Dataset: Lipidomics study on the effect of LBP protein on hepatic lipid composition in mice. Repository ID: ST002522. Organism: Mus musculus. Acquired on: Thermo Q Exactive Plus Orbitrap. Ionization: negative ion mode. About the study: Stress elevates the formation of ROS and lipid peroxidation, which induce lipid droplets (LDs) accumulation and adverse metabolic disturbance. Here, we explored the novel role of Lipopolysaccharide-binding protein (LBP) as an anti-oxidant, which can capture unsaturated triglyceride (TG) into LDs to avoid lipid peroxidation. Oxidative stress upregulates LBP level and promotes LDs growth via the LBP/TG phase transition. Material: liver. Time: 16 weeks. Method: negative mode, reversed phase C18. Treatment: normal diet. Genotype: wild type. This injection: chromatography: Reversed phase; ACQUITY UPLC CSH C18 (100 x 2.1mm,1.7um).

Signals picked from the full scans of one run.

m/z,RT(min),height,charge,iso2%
320.8841,10.00,1.1e5,-,-
928.5240,10.00,7.8e4,-,-
861.5406,10.00,6.8e4,-,-
372.8989,10.00,6.6e4,-,-
468.8936,10.00,4.4e4,-,-
1025.2486,10.03,2.4e5,1,-
509.4539,10.03,2.1e5,1,-
814.5920,10.03,1.8e5,-,-
972.4910,10.03,1.2e5,-,-
862.5571,10.03,1.2e5,-,-
905.5090,10.03,9.7e4,-,-
1118.4902,10.03,9.1e4,-,-
241.1062,10.03,6.9e4,-,-
1113.4771,10.03,6.6e4,-,-
440.8850,10.03,6.2e4,-,-
439.8853,10.03,5.9e4,-,-
339.2516,10.03,5.8e4,-,-
965.4871,10.03,5.7e4,-,-
969.4821,10.03,4.7e4,-,-
229.1788,10.03,4.2e4,-,-
836.5122,10.05,3.1e5,-,-
1050.5038,10.05,2.9e5,-,-
976.5003,10.05,2.6e5,1,-
924.4843,10.05,2.5e5,-,-
1044.4884,10.05,2.1e5,-,-
830.5201,10.05,2.0e5,-,-
992.4728,10.05,1.9e5,-,-
718.5348,10.05,1.8e5,-,-
774.5409,10.05,1.6e5,-,-
860.4626,10.05,1.3e5,-,-
701.5086,10.05,8.6e4,-,-
215.0236,10.05,6.3e4,-,-
271.0053,10.05,6.0e4,-,-
298.9999,10.05,5.6e4,-,-
213.1478,10.05,4.3e4,-,-
493.2388,10.07,1.1e5,-,-
998.4965,10.07,1.0e5,-,-
457.3143,10.07,9.4e4,-,-
527.3919,10.07,7.2e4,-,-
203.0905,10.07,5.6e4,-,-
1002.5150,10.10,3.1e5,1,-
930.5128,10.10,2.5e5,1,-
1538.1272,10.10,2.4e5,1,40
1076.5214,10.10,2.2e5,-,-
255.1583,10.10,9.4e4,-,-
267.1947,10.10,7.3e4,-,-
886.4765,10.12,3.3e5,1,-
842.5874,10.12,3.1e5,-,-
1018.4886,10.12,2.7e5,1,-
1700.1163,10.12,2.2e5,1,-
864.5253,10.12,1.6e5,-,-
986.5405,10.12,1.5e5,-,-
725.5270,10.12,9.5e4,-,-
918.5506,10.14,2.2e5,1,41
485.3453,10.14,2.1e5,-,-
218.1397,10.14,1.2e5,-,-
805.6630,10.17,3.5e5,-,-
201.3995,10.17,3.2e5,-,-
991.5043,10.17,1.6e5,-,-
805.4604,10.17,1.5e5,-,-
213.1114,10.17,1.5e5,-,-
257.9371,10.17,7.1e4,-,-
213.6531,10.21,3.2e5,-,-
1683.1467,10.21,1.8e5,1,-
938.5486,10.21,1.7e5,1,-
1590.1571,10.21,1.4e5,-,-
1000.5162,10.24,3.3e5,1,-
724.5241,10.24,2.5e5,-,-
1640.1708,10.24,2.1e5,1,-
871.5770,10.24,1.7e5,-,-
213.9037,10.24,1.5e5,-,-
920.4921,10.24,1.5e5,-,-
298.2447,10.24,1.1e5,-,-
257.1011,10.24,7.7e4,-,-
209.1165,10.24,6.8e4,-,-
926.5093,10.26,3.2e5,1,-
912.5435,10.26,3.2e5,-,-
948.5896,10.26,3.0e5,1,-
1052.5320,10.26,1.8e5,1,-
907.5518,10.26,1.4e5,-,-
204.0284,10.26,1.0e5,-,-
1016.5747,10.26,9.0e4,-,-
214.9923,10.26,6.3e4,-,-
1058.5486,10.28,3.5e5,1,-
827.6235,10.28,1.5e5,-,-
892.6016,10.28,1.1e5,-,-
1126.5355,10.28,1.1e5,-,-
980.5322,10.28,1.0e5,-,-
204.9548,10.28,8.9e4,-,-
727.5243,10.28,7.5e4,-,-
229.8722,10.28,7.5e4,-,-
215.1633,10.28,7.1e4,-,-
341.1063,10.28,6.2e4,-,-
306.9354,10.31,1.4e5,-,-
1076.5226,10.31,1.2e5,-,-
650.4945,10.33,3.4e5,-,-
242.9416,10.33,3.3e5,-,-
378.9158,10.33,3.0e5,-,-
384.9328,10.33,2.8e5,-,-
310.9288,10.33,2.7e5,-,-
318.7349,10.33,2.5e5,-,-
452.9199,10.33,2.1e5,-,-
446.9029,10.33,2.0e5,-,-
462.8754,10.33,1.6e5,-,-
304.9121,10.33,1.3e5,-,-
226.9640,10.33,1.0e5,-,-
299.9170,10.33,1.0e5,-,-
362.9383,10.33,1.0e5,-,-
258.9141,10.33,8.9e4,-,-
333.1330,10.33,8.7e4,-,-
280.9362,10.33,8.1e4,-,-
266.1494,10.33,7.5e4,-,-
440.8854,10.33,6.2e4,-,-
772.5455,10.33,5.8e4,-,-
298.9999,10.33,5.5e4,-,-
834.5235,10.35,3.2e5,-,-
626.5332,10.35,2.8e5,-,-
326.9010,10.35,2.1e5,-,-
367.9039,10.35,1.3e5,-,-
902.5088,10.35,1.2e5,-,-
1024.5206,10.35,9.8e4,-,-
320.8843,10.35,8.9e4,-,-
745.4791,10.35,6.3e4,-,-
232.9297,10.35,5.8e4,-,-
1102.5355,10.38,2.7e5,-,-
956.5309,10.38,2.3e5,1,45
1096.5172,10.38,1.7e5,1,-
1113.4974,10.38,9.7e4,-,-
1050.5236,10.38,7.5e4,-,-
1044.5029,10.40,2.6e5,1,-
982.5363,10.40,2.0e5,1,-
221.0228,10.40,1.9e5,-,-
690.5048,10.40,1.9e5,-,-
925.5899,10.40,1.7e5,-,-
726.5413,10.40,1.5e5,-,-
980.4824,10.40,1.1e5,-,-
241.0236,10.40,8.1e4,-,-
1591.1625,10.40,7.4e4,-,-
228.1586,10.40,7.3e4,-,-
201.9390,10.40,4.7e4,-,-
914.5464,10.42,3.2e5,1,27
912.4962,10.42,3.0e5,1,-
944.5663,10.42,2.6e5,1,33
207.9037,10.42,2.5e5,-,-
1752.1451,10.42,1.7e5,1,73
1017.5205,10.42,1.5e5,1,-
874.6122,10.42,1.2e5,-,-
294.1770,10.42,1.2e5,-,-
1021.5136,10.42,1.1e5,-,-
211.0957,10.42,1.1e5,-,-
224.6436,10.42,1.1e5,-,-
207.0644,10.42,1.0e5,-,-
224.6499,10.42,7.8e4,-,-
224.8949,10.42,6.5e4,-,-
271.1170,10.42,6.2e4,-,-
279.2312,10.42,5.2e4,-,-
341.2673,10.42,5.0e4,-,-
249.1477,10.42,4.6e4,-,-
377.2703,10.45,1.4e5,-,-
1012.5550,10.45,1.1e5,1,42
241.1062,10.45,9.6e4,-,-
361.1609,10.45,8.8e4,-,-
271.1898,10.45,7.0e4,-,-
974.5213,10.45,6.9e4,-,-
1085.5051,10.45,6.5e4,-,-
297.1685,10.45,5.5e4,-,-
522.1910,10.45,4.3e4,-,-
724.5241,10.47,2.1e5,-,-
892.5995,10.47,2.1e5,-,-
774.5413,10.47,1.7e5,-,-
1502.1028,10.47,1.6e5,-,-
950.5358,10.47,1.2e5,-,-
1046.5091,10.47,6.9e4,-,-
299.1841,10.47,4.7e4,-,-
229.1789,10.47,4.4e4,-,-
493.2386,10.49,1.0e5,-,-
227.0906,10.49,1.0e5,-,-
239.9476,10.49,7.4e4,-,-
221.1528,10.49,7.1e4,-,-
1552.1214,10.51,3.1e5,1,50
1485.0615,10.54,2.3e5,-,-
301.5415,10.54,2.2e5,-,-
736.5260,10.54,2.1e5,-,-
226.7992,10.54,1.8e5,-,-
247.8078,10.54,1.6e5,-,-
457.3142,10.54,9.9e4,-,-
272.2294,10.54,7.4e4,-,-
231.1219,10.54,4.8e4,-,-
224.8016,10.56,2.6e5,-,-
880.5177,10.56,2.5e5,1,-
1624.0422,10.56,2.4e5,1,53
894.4456,10.56,1.9e5,1,-
957.4628,10.56,1.4e5,-,-
390.8676,10.56,1.3e5,-,-
911.4645,10.56,1.3e5,-,-
1021.4530,10.56,1.2e5,-,-
829.5326,10.56,1.1e5,-,-
208.6306,10.56,1.1e5,-,-
232.9297,10.56,1.1e5,-,-
514.2812,10.56,8.9e4,-,-
